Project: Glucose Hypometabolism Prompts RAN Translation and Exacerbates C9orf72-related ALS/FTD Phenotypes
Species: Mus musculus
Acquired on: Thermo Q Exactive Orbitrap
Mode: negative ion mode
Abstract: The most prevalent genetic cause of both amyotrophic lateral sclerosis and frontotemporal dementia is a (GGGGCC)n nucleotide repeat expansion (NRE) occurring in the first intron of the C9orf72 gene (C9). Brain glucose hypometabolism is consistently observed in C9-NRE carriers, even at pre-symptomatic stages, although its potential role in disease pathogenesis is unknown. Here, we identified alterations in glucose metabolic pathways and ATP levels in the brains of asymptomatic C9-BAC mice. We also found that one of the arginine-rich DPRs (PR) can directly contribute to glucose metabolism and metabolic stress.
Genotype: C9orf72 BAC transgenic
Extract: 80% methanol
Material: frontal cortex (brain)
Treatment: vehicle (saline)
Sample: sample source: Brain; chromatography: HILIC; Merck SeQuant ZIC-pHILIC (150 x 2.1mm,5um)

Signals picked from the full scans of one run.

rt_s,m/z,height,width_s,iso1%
406,202.108,9.4e4,11,-
406,299.006,6.1e4,34,-
406,262.129,5.9e4,11,-
406,272.098,2.2e4,25,-
407,156.912,7.9e4,27,-
407,344.132,5.4e4,11,-
407,158.910,4.2e4,32,-
407,218.140,3.2e4,10,-
407,221.025,3.1e4,107,-
407,283.164,3.1e4,6,-
407,263.012,2.5e4,31,-
407,113.061,2.5e4,155,-
407,253.019,2.1e4,16,-
407,146.966,1.8e4,22,-
409,212.090,2.0e5,10,8
409,226.075,5.0e4,9,-
409,111.045,1.9e4,157,-
410,200.002,1.8e4,9,-
411,119.030,3.6e4,31,-
411,141.011,3.0e4,38,-
411,128.030,2.4e4,58,-
411,165.055,1.8e4,127,-
412,130.051,1.2e5,20,-
412,119.031,3.0e4,8,-
414,325.107,4.9e4,14,-
414,158.127,2.1e4,156,-
414,128.031,1.8e4,8,-
415,235.953,1.1e5,38,-
415,195.906,7.7e4,36,-
415,189.034,7.6e4,11,-
415,272.883,7.0e4,12,-
415,210.931,6.6e4,35,-
415,215.103,2.8e4,12,-
415,447.054,2.2e4,10,-
415,196.903,2.0e4,9,-
416,128.039,3.1e4,60,-
416,192.911,2.4e4,43,-
416,161.035,2.3e4,98,-
416,209.934,1.8e4,22,-
417,132.012,2.7e5,11,-
